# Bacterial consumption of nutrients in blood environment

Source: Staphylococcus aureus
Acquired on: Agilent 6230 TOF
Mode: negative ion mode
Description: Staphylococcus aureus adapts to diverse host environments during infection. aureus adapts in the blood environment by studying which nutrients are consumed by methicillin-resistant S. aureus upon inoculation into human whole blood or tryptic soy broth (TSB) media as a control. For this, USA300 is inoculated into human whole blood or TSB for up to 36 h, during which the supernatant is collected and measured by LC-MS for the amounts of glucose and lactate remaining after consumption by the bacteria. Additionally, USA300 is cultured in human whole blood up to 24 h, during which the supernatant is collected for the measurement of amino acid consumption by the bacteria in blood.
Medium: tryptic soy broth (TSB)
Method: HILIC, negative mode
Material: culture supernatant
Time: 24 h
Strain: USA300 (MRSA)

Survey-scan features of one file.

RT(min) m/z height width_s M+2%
4.42 413.221 1.1e4 7 -
4.42 248.051 9.8e3 23 -
4.42 611.192 9.0e3 38 -
4.42 533.220 6.7e3 7 -
4.42 305.106 6.5e3 9 -
4.42 546.272 5.2e3 9 -
4.44 642.285 1.2e4 16 -
4.44 355.123 6.8e3 9 -
4.44 543.252 6.5e3 18 -
4.44 176.091 6.1e3 23 -
4.44 889.410 5.2e3 9 -
4.45 398.161 1.5e4 67 -
4.45 363.110 1.2e4 6 -
4.45 536.200 1.0e4 15 -
4.45 968.007 7.8e3 57 -
4.45 231.014 7.2e3 28 -
4.45 385.143 6.0e3 20 -
4.47 453.102 2.4e4 14 -
4.47 449.060 2.0e4 14 -
4.47 330.179 2.0e4 7 -
4.47 343.122 1.4e4 11 -
4.47 473.062 1.3e4 15 -
4.47 717.214 1.3e4 16 -
4.47 747.235 9.4e3 8 -
4.47 539.140 9.0e3 21 -
4.47 521.089 7.9e3 7 -
4.47 310.099 7.0e3 14 -
4.47 599.278 6.4e3 21 -
4.47 845.400 5.8e3 8 -
4.47 541.150 5.7e3 14 -
4.49 459.092 2.6e4 13 -
4.49 273.141 2.1e4 10 -
4.49 451.060 1.6e4 16 -
4.49 537.109 1.5e4 14 -
4.49 527.078 1.1e4 11 -
4.49 511.060 7.3e3 10 -
4.49 471.196 7.3e3 7 -
4.49 682.271 6.5e3 9 -
4.49 684.321 6.4e3 9 -
4.50 593.227 2.1e4 16 -
4.50 481.243 1.8e4 7 -
4.50 521.178 1.3e4 9 -
4.50 256.071 1.2e4 5 -
4.50 461.087 1.0e4 13 -
4.50 130.086 9.7e3 35 -
4.50 194.931 8.3e3 9 -
4.50 340.110 7.6e3 14 -
4.50 739.195 6.6e3 10 -
4.50 630.296 6.1e3 23 -
4.50 686.335 5.7e3 6 -
4.52 387.125 2.1e4 30 -
4.52 585.261 1.2e4 25 -
4.52 569.242 5.5e3 20 -
4.54 455.103 2.9e4 34 -
4.54 520.261 7.9e3 4 -
4.54 766.369 5.8e3 8 -
4.55 781.401 2.2e4 14 -
4.55 601.250 1.5e4 19 -
4.55 349.164 1.3e4 7 -
4.55 487.231 9.5e3 8 -
4.55 604.288 8.1e3 4 -
4.55 319.127 7.7e3 5 -
4.55 272.067 7.7e3 11 -
4.55 765.371 7.4e3 10 -
4.55 696.346 6.5e3 8 -
4.55 602.263 6.3e3 8 -
4.55 504.185 6.1e3 12 -
4.55 544.278 5.6e3 14 -
4.55 269.105 5.1e3 7 -
4.57 910.251 3.4e4 11 -
4.57 932.233 2.2e4 13 -
4.57 443.631 1.6e4 11 -
4.57 234.989 1.2e4 18 -
4.57 954.217 1.2e4 14 -
4.57 308.102 9.6e3 11 -
4.57 512.231 6.7e3 18 -
4.59 691.238 3.2e4 11 -
4.59 477.250 1.5e4 16 -
4.59 413.237 9.8e3 15 -
4.59 348.092 6.8e3 7 -
4.59 503.250 6.5e3 19 -
4.59 355.131 6.2e3 11 -
4.59 602.273 6.2e3 15 -
4.59 504.278 5.3e3 13 -
4.59 549.258 5.3e3 7 -
4.60 758.249 2.1e4 7 -
4.60 386.152 1.4e4 20 -
4.60 381.099 1.0e4 17 -
4.60 331.157 8.3e3 17 -
4.60 798.406 8.2e3 20 -
4.60 257.069 8.0e3 14 -
4.60 556.297 6.4e3 7 -
4.60 592.281 5.8e3 6 -
4.60 735.202 5.4e3 4 -
4.60 545.236 5.2e3 13 -
4.62 302.080 4.1e4 6 -
4.62 365.166 2.3e4 14 -
4.62 266.104 1.8e4 7 -
4.62 472.225 1.8e4 12 -
4.62 304.078 1.5e4 9 -
4.62 713.216 1.5e4 12 -
4.62 296.105 1.4e4 37 -
4.62 357.120 1.3e4 26 -
4.62 459.238 1.1e4 18 -
4.62 753.238 1.1e4 15 -
4.62 662.260 1.0e4 5 -
4.62 218.037 7.5e3 8 -
4.62 641.309 5.2e3 7 -
4.64 494.231 8.8e3 31 -
4.64 345.096 8.4e3 12 -
4.64 775.217 7.3e3 14 -
4.64 239.094 6.2e3 4 -
4.64 571.251 5.7e3 25 -
4.65 378.189 3.2e4 11 -
4.65 412.167 2.3e4 44 -
4.65 404.199 1.4e4 14 -
4.65 405.205 1.2e4 10 -
4.65 173.012 7.9e3 12 -
4.65 604.298 7.2e3 4 -
4.65 438.220 7.0e3 9 -
4.65 213.036 6.7e3 6 -
4.65 301.935 5.9e3 6 -
4.65 133.923 5.4e3 15 -
4.67 186.017 4.1e4 10 -
4.67 313.090 1.3e4 8 -
4.67 188.017 1.1e4 8 -
4.67 258.023 9.7e3 4 -
4.67 572.295 7.5e3 32 -
4.69 297.102 3.4e4 46 -
4.69 465.241 3.2e4 45 -
4.69 311.097 2.6e4 9 -
4.69 275.121 2.1e4 16 -
4.69 184.019 1.4e4 15 -
4.69 150.041 1.1e4 10 -
4.69 247.968 7.3e3 11 -
4.69 196.047 6.6e3 8 -
4.69 600.299 5.9e3 10 -
4.69 185.019 5.3e3 8 -
4.70 265.104 3.0e4 9 -
4.70 343.110 2.0e4 12 -
4.70 348.167 1.7e4 13 -
4.70 267.097 1.3e4 13 -
4.70 395.159 1.1e4 8 -
4.70 298.098 7.6e3 7 -
4.70 845.271 6.6e3 8 -
4.72 588.291 6.2e3 6 -
4.74 703.158 3.7e4 13 -
4.74 422.205 1.4e4 12 -
4.75 472.230 2.1e4 7 -
4.75 479.131 8.6e3 6 -
4.77 725.142 1.5e4 12 -
4.77 428.157 1.2e4 6 -
4.77 694.272 9.9e3 21 -
4.77 385.147 6.4e3 6 -
4.79 390.184 3.6e4 7 -
4.79 808.303 1.9e4 5 -
4.79 487.240 1.4e4 12 -
4.80 408.177 4.1e4 5 -
4.80 586.268 3.3e4 9 -
4.80 403.114 3.2e4 20 -
4.80 261.041 3.0e4 4 -
4.80 342.121 2.1e4 10 -
4.80 487.115 1.9e4 4 -
4.80 752.400 1.9e4 24 -
4.80 498.144 1.6e4 5 -
4.82 607.219 2.6e4 13 -
4.82 272.123 2.5e4 4 -
4.82 219.076 2.5e4 7 -
4.82 301.189 8.7e3 7 -
4.84 255.054 2.6e4 8 -
4.84 699.341 2.2e4 7 -
4.84 369.173 1.7e4 16 -
4.84 851.546 9.9e3 7 -
4.84 470.241 9.7e3 12 -
4.84 468.136 9.1e3 13 -
4.84 516.255 8.8e3 8 -
4.84 518.235 7.9e3 8 -
4.84 609.387 7.8e3 6 -
4.84 333.071 7.5e3 5 -
4.85 345.181 4.4e4 12 -
4.85 523.239 4.4e4 28 -
4.85 415.211 3.8e4 9 -
4.85 479.249 3.1e4 6 -
4.85 444.194 3.0e4 26 -
4.85 414.179 3.0e4 47 -
4.85 399.225 2.9e4 8 -
4.85 459.234 2.8e4 6 -
4.85 477.257 2.8e4 4 -
4.85 501.240 2.6e4 26 -
4.85 505.218 2.6e4 5 -
4.85 382.176 2.5e4 9 -
4.85 277.092 2.4e4 9 -
4.85 389.172 2.4e4 4 -
4.85 514.290 2.3e4 12 -
4.85 423.213 2.3e4 12 -
4.85 350.168 2.3e4 12 -
4.85 466.136 2.2e4 9 -
4.85 481.232 2.2e4 25 -
4.85 524.341 2.1e4 8 -
4.85 560.303 2.1e4 6 -
